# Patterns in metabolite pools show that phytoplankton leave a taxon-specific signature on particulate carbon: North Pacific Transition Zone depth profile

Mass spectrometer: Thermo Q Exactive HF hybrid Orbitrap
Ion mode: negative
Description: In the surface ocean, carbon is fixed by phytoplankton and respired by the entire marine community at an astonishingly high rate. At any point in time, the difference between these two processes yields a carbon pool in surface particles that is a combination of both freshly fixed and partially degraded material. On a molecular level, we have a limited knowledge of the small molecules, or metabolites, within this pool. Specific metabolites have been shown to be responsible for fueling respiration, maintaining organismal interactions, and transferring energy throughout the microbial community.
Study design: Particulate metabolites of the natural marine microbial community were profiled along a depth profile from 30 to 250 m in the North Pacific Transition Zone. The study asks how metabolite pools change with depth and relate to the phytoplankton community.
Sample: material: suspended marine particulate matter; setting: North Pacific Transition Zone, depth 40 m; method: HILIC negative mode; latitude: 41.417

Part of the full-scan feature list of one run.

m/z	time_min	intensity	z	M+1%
152.995	10.03	1.1e7	1	3
154.994	10.15	7.7e5	1	6
127.050	10.16	1.6e6	1	5
289.070	10.16	7.5e5	1	10
74.939	10.19	6.0e5	-	-
61.987	10.22	1.1e6	-	-
78.918	10.27	1.3e6	-	-
112.985	10.27	5.1e5	-	-
96.969	10.28	4.2e7	-	-
155.001	10.28	2.4e7	1	3
98.966	10.28	1.6e7	1	1
156.997	10.33	1.1e6	1	4
97.972	10.33	5.0e5	-	-
246.058	10.34	3.7e6	1	8
244.083	10.36	4.2e6	1	11
196.065	10.36	9.6e5	1	9
106.040	10.41	1.3e6	1	6
61.987	10.44	1.2e6	-	-
89.969	10.47	5.5e5	-	-
289.070	10.48	2.5e6	1	10
187.061	10.65	8.8e5	1	9
123.901	10.76	6.0e5	-	-
193.979	10.79	2.5e6	-	-
197.973	10.79	1.7e6	-	-
301.983	10.79	7.9e5	-	-
462.991	10.79	6.7e5	-	-
250.977	10.79	5.5e5	-	-
303.980	10.81	6.6e5	-	-
142.972	10.82	3.6e6	-	-
144.969	10.84	1.3e6	-	-
328.485	10.86	7.2e5	-	-
70.945	10.89	1.6e7	-	-
72.942	10.89	1.4e7	-	-
140.975	10.89	3.7e6	-	-
87.972	10.89	3.2e6	-	-
89.969	10.89	2.2e6	-	-
125.945	10.89	8.9e5	-	-
123.948	10.89	8.3e5	-	-
108.919	10.89	6.3e5	-	-
245.044	10.92	8.9e5	1	6
329.484	10.92	8.8e5	-	-
106.922	10.94	5.5e5	-	-
330.482	10.95	7.0e5	-	-
74.939	11.00	2.8e6	-	-
355.985	11.00	6.0e5	-	-
195.976	11.02	3.3e6	-	-
356.984	11.02	6.6e5	-	-
248.980	11.02	6.5e5	-	-
354.987	11.02	6.2e5	-	-
464.987	11.02	5.1e5	-	-
246.983	11.02	5.0e5	-	-
112.985	11.06	7.8e5	-	-
92.927	11.08	1.8e6	-	-
345.131	11.08	1.7e6	1	13
94.924	11.08	1.2e6	-	-
246.058	11.08	9.6e5	-	-
118.050	11.08	8.9e5	-	-
146.866	11.08	8.1e5	-	-
144.869	11.08	7.4e5	-	-
96.969	11.09	7.2e7	-	-
98.966	11.09	2.8e7	1	1
135.029	11.09	3.6e6	1	4
134.864	11.09	3.1e6	-	-
215.033	11.09	2.3e6	1	6
61.987	11.09	2.1e6	-	-
80.916	11.09	1.7e6	-	-
78.918	11.09	1.4e6	-	-
167.013	11.09	9.0e5	-	-
174.077	11.09	8.9e5	-	-
132.867	11.11	3.9e6	-	-
136.862	11.11	1.1e6	-	-
82.953	11.11	9.2e5	-	-
248.974	11.16	9.5e6	-	-
61.987	11.16	2.0e6	-	-
60.967	11.16	5.0e5	-	-
154.062	11.17	1.7e6	1	9
155.059	11.19	1.4e6	1	9
242.080	11.20	1.1e6	1	8
318.097	11.20	8.4e5	1	9
195.051	11.20	6.4e5	-	-
171.006	11.20	5.0e5	-	-
292.073	11.22	1.7e6	1	11
97.972	11.23	8.4e5	-	-
94.980	11.26	1.1e6	-	-
60.983	11.26	7.0e5	-	-
60.870	11.32	4.9e5	-	-
123.901	11.34	1.6e6	-	-
114.935	11.40	7.7e5	-	-
169.833	11.43	1.7e6	-	-
167.836	11.45	1.3e6	-	-
171.831	11.45	7.6e5	-	-
61.001	11.46	6.9e5	-	-
271.005	11.48	7.6e5	-	-
106.040	11.51	1.7e6	1	6
134.894	11.52	1.1e6	-	-
249.022	11.54	8.3e5	-	-
126.002	11.55	8.6e5	-	-
124.006	11.60	2.0e7	1	2
478.165	11.68	2.8e6	1	5
353.150	11.68	2.1e6	-	-
391.124	11.69	9.3e5	-	-
389.127	11.71	2.9e6	-	-
145.061	11.71	2.8e6	1	5
123.901	11.71	2.0e6	-	-
60.967	11.71	5.7e5	-	-
125.899	11.72	8.4e5	-	-
94.980	11.80	1.1e6	-	-
131.045	11.84	9.0e5	-	-
96.959	11.86	7.6e5	-	-
60.983	11.92	8.2e5	-	-
60.870	11.92	4.9e5	-	-
106.040	11.97	2.2e6	-	-
107.035	11.97	6.5e5	-	-
197.808	12.01	1.9e7	-	-
195.811	12.01	1.4e7	-	-
60.982	12.04	6.9e5	-	-
104.034	12.07	5.3e5	-	-
60.983	12.09	7.9e5	-	-
195.051	12.12	6.4e5	-	-
346.056	12.17	1.6e6	1	11
351.042	12.19	1.9e6	1	13
121.029	12.19	1.1e6	1	9
134.894	12.19	9.7e5	-	-
74.024	12.19	9.7e5	-	-
60.983	12.19	7.8e5	-	-
165.019	12.20	2.7e6	1	12
97.972	12.20	5.8e5	-	-
229.049	12.22	1.7e6	1	10
214.049	12.25	1.2e6	-	-
106.040	12.31	1.7e6	-	-
60.967	12.34	5.4e5	-	-
60.983	12.36	7.2e5	-	-
169.833	12.37	6.7e5	-	-
167.836	12.37	5.1e5	-	-
123.901	12.42	1.6e6	-	-
115.003	12.42	1.2e6	-	-
389.127	12.50	1.9e6	-	-
197.808	12.51	2.9e6	-	-
353.150	12.51	2.4e6	-	-
391.124	12.51	6.2e5	-	-
106.040	12.54	2.0e6	-	-
107.035	12.54	8.0e5	-	-
132.056	12.54	5.1e5	-	-
500.204	12.56	1.3e6	-	-
317.055	12.57	9.3e6	1	10
102.055	12.57	2.1e6	1	5
128.034	12.57	1.6e6	1	9
146.045	12.59	1.7e7	1	6
315.082	12.59	5.2e5	-	-
60.983	12.60	7.8e5	-	-
88.039	12.77	9.9e5	-	-
132.029	12.79	8.9e6	1	4
287.050	12.79	6.4e5	-	-
60.983	12.83	1.0e6	-	-
60.870	12.85	5.0e5	-	-
106.040	13.04	1.4e6	-	-
132.867	13.07	1.1e6	-	-
61.017	13.07	5.4e5	-	-
169.833	13.10	5.5e5	-	-
123.901	13.13	1.8e6	-	-
147.029	13.23	5.3e5	-	-
121.044	13.24	7.9e6	1	5
117.018	13.24	1.5e6	-	-
60.967	13.24	6.0e5	-	-
107.035	13.26	5.0e5	-	-
60.870	13.28	6.5e5	-	-
123.901	13.31	1.9e6	-	-
106.040	13.32	1.8e6	-	-
323.029	13.32	5.7e5	-	-
83.024	13.32	5.0e5	-	-
60.983	13.37	8.3e5	-	-
109.040	13.45	4.9e5	-	-
145.014	13.48	8.1e5	-	-
171.016	13.51	1.0e6	-	-
60.982	13.52	5.7e5	-	-
60.870	13.52	5.0e5	-	-
106.040	13.56	1.1e6	-	-
60.870	13.60	5.3e5	-	-
61.001	13.63	1.1e6	-	-
60.983	13.68	1.0e6	-	-
61.017	13.69	7.9e5	-	-
60.967	13.72	1.2e6	-	-
61.017	13.72	8.5e5	-	-
166.054	13.76	1.9e6	-	-
80.964	13.76	1.1e6	-	-
60.870	13.76	6.2e5	-	-
106.040	13.79	1.2e6	-	-
103.003	13.83	7.2e5	-	-
133.013	13.88	9.0e6	1	4
115.003	13.88	8.9e5	-	-
106.040	13.90	1.6e6	-	-
107.035	13.90	5.3e5	-	-
165.019	13.91	9.9e5	-	-
60.967	13.96	6.4e5	-	-
61.017	13.97	6.5e5	-	-
60.983	14.10	1.0e6	-	-
94.980	14.13	8.5e5	-	-
60.870	14.14	6.7e5	-	-
60.983	14.16	1.1e6	-	-
123.901	14.18	2.0e6	-	-
103.998	14.18	1.6e6	-	-
90.970	14.19	8.1e5	-	-
103.998	14.24	1.8e6	-	-
125.899	14.25	7.5e5	-	-
60.967	14.27	9.7e5	-	-
61.017	14.27	7.4e5	-	-
134.864	14.28	4.9e5	-	-
62.996	14.35	6.5e6	-	-
103.998	14.36	2.4e6	-	-
346.873	14.36	8.5e5	-	-
348.870	14.39	5.4e5	-	-
103.998	14.41	2.3e6	-	-
149.009	14.41	1.4e6	-	-
106.040	14.42	2.1e6	-	-
171.991	14.47	1.1e6	-	-
61.996	14.48	6.8e6	-	-
106.040	14.48	1.3e6	-	-
114.935	14.48	1.1e6	-	-
60.870	14.48	7.3e5	-	-
96.714	14.50	2.2e6	-	-
97.029	14.50	6.7e5	-	-
752.872	14.50	5.1e5	-	-
196.923	14.51	2.8e7	-	-
79.956	14.51	8.0e6	-	-
140.977	14.51	9.1e5	-	-
198.919	14.51	6.7e5	-	-
96.959	14.53	1.9e9	1	0
196.931	14.53	5.2e6	-	-
97.963	14.53	2.9e6	-	-
294.891	14.53	1.1e6	-	-
103.039	14.53	5.0e5	-	-
194.927	14.54	3.0e8	-	-
97.958	14.54	1.5e7	-	-
292.896	14.54	9.2e6	-	-
505.857	14.54	1.9e6	-	-
95.951	14.54	1.0e6	-	-
100.959	14.54	8.6e5	-	-
735.846	14.54	7.1e5	-	-
195.927	14.56	5.0e6	-	-
96.942	14.56	2.4e6	-	-
390.863	14.56	1.7e6	-	-
111.946	14.56	9.8e5	-	-
60.870	14.56	6.4e5	-	-
176.916	14.57	3.9e6	-	-
97.205	14.57	2.4e6	-	-
330.843	14.57	8.6e5	-	-
84.008	14.59	8.8e5	-	-
227.561	14.62	6.7e5	-	-
96.983	14.62	5.0e5	-	-
407.890	14.64	1.3e6	-	-
620.851	14.64	1.1e6	-	-
195.932	14.64	1.1e6	-	-
198.927	14.65	6.1e5	-	-
60.869	14.65	6.0e5	-	-
83.024	14.68	1.0e6	-	-
81.952	14.68	6.8e5	-	-
109.040	14.68	6.5e5	-	-
96.890	14.68	5.4e5	-	-
97.047	14.70	6.0e5	-	-
97.029	14.74	6.7e5	-	-
314.878	14.74	5.6e5	-	-
60.870	14.78	6.0e5	-	-
115.076	14.82	5.6e5	-	-
60.008	14.84	2.7e6	-	-
61.001	14.85	1.0e6	-	-
60.983	14.88	1.1e6	-	-
61.017	14.88	6.1e5	-	-
106.040	14.91	1.8e6	-	-
83.024	14.91	5.8e5	-	-
123.901	14.99	2.2e6	-	-
116.934	14.99	5.8e5	-	-
227.558	14.99	5.3e5	-	-
337.907	15.01	7.4e5	-	-
96.714	15.10	9.7e5	-	-
125.899	15.10	7.4e5	-	-
60.870	15.10	7.3e5	-	-
83.024	15.12	9.7e5	-	-
106.040	15.15	3.2e6	-	-
107.035	15.15	1.1e6	-	-
60.983	15.24	1.2e6	-	-
96.977	15.24	6.7e5	-	-
96.714	15.26	5.2e5	-	-
60.870	15.28	7.0e5	-	-
61.001	15.31	1.2e6	-	-
60.967	15.34	6.2e5	-	-
118.941	15.37	5.6e5	-	-
60.983	15.38	1.0e6	-	-
60.967	15.46	6.2e5	-	-
88.987	15.50	3.6e6	-	-
60.983	15.50	1.0e6	-	-
60.967	15.51	7.5e5	-	-
61.001	15.56	8.1e5	-	-
106.040	15.59	2.3e6	-	-
60.870	15.60	5.8e5	-	-
346.873	15.62	5.9e5	-	-
98.955	15.70	4.8e6	-	-
106.040	15.70	2.4e6	-	-
107.035	15.70	6.7e5	-	-
83.024	15.70	6.4e5	-	-
60.983	15.74	9.7e5	-	-
60.870	15.95	6.9e5	-	-
106.040	15.99	1.6e6	-	-
106.040	16.12	1.6e6	-	-
98.955	16.14	3.5e6	-	-
60.967	16.18	8.3e5	-	-
60.983	16.20	1.0e6	-	-
114.935	16.24	9.2e5	-	-
60.983	16.28	9.9e5	-	-
61.003	16.28	5.4e5	-	-
106.040	16.35	3.1e6	1	6
107.035	16.35	8.2e5	-	-
109.040	16.35	6.9e5	-	-
134.894	16.37	5.8e5	-	-
114.935	16.38	8.4e5	-	-
60.870	16.42	5.5e5	-	-
123.901	16.46	1.4e6	-	-
114.935	16.48	9.6e5	-	-
60.870	16.49	5.4e5	-	-
61.002	16.53	6.1e5	-	-
60.983	16.56	1.1e6	-	-
60.870	16.62	6.2e5	-	-
98.955	16.63	2.6e6	-	-
106.040	16.65	3.0e6	1	4
107.035	16.65	9.9e5	-	-
109.040	16.65	8.9e5	-	-
83.024	16.65	7.5e5	-	-
132.056	16.65	5.3e5	-	-
114.935	16.70	7.9e5	-	-
116.928	16.71	8.3e5	-	-
98.955	16.76	2.3e6	-	-
60.967	16.76	8.9e5	-	-
61.017	16.76	8.2e5	-	-
90.970	16.88	5.9e5	-	-
216.909	16.93	1.7e6	-	-
60.983	16.95	1.2e6	-	-
60.870	16.95	7.5e5	-	-
123.901	16.99	1.5e6	-	-
60.983	17.07	1.3e6	-	-
60.870	17.12	6.2e5	-	-
123.901	17.13	1.6e6	-	-
114.935	17.13	9.3e5	-	-
60.870	17.21	8.2e5	-	-
106.040	17.23	2.9e6	-	-
107.035	17.23	1.1e6	-	-
83.024	17.23	9.4e5	-	-
132.056	17.23	5.5e5	-	-
60.967	17.24	7.4e5	-	-
60.983	17.26	1.0e6	-	-
61.017	17.26	6.0e5	-	-
135.944	17.27	5.5e5	-	-
98.955	17.35	2.3e6	-	-
98.955	17.49	1.3e6	-	-
60.008	17.52	2.1e6	-	-
106.040	17.54	3.0e6	1	5
109.040	17.54	1.0e6	-	-
83.024	17.54	9.9e5	-	-
107.035	17.54	9.9e5	-	-
68.013	17.54	5.8e5	-	-
132.056	17.55	6.1e5	-	-
60.983	17.59	1.1e6	-	-
60.870	17.59	7.4e5	-	-
98.966	17.65	6.8e6	-	-
116.928	17.68	2.5e6	-	-
60.870	17.68	6.3e5	-	-
196.885	17.68	4.9e5	-	-
134.894	17.69	1.1e6	-	-
209.009	17.72	8.1e5	-	-
515.164	17.72	6.4e5	1	31
99.925	17.72	5.4e5	-	-
61.017	17.85	8.4e5	-	-
173.104	17.86	2.6e6	1	8
106.040	17.88	3.1e6	1	7
107.035	17.88	1.1e6	-	-
125.899	17.88	5.4e5	-	-
98.966	17.91	7.2e6	-	-
125.899	17.97	5.9e5	-	-
60.967	18.02	1.2e6	-	-
123.901	18.06	1.4e6	-	-
60.983	18.08	1.1e6	-	-
114.935	18.13	8.3e5	-	-
61.001	18.14	1.0e6	-	-
60.870	18.17	7.1e5	-	-
98.966	18.19	5.6e6	-	-
60.008	18.23	2.0e6	-	-
60.983	18.27	1.0e6	-	-
106.040	18.28	3.1e6	-	-
107.035	18.28	1.1e6	-	-
83.024	18.28	1.1e6	-	-
132.056	18.28	7.1e5	-	-
98.966	18.31	5.9e6	-	-
60.983	18.39	9.8e5	-	-
123.901	18.41	1.5e6	-	-
98.966	18.52	6.5e6	-	-
60.870	18.59	6.8e5	-	-
106.040	18.66	3.8e6	1	6
107.035	18.66	1.3e6	-	-
83.024	18.66	9.3e5	-	-
132.056	18.66	8.5e5	-	-
145.051	18.66	7.0e5	-	-
91.029	18.67	5.4e5	-	-
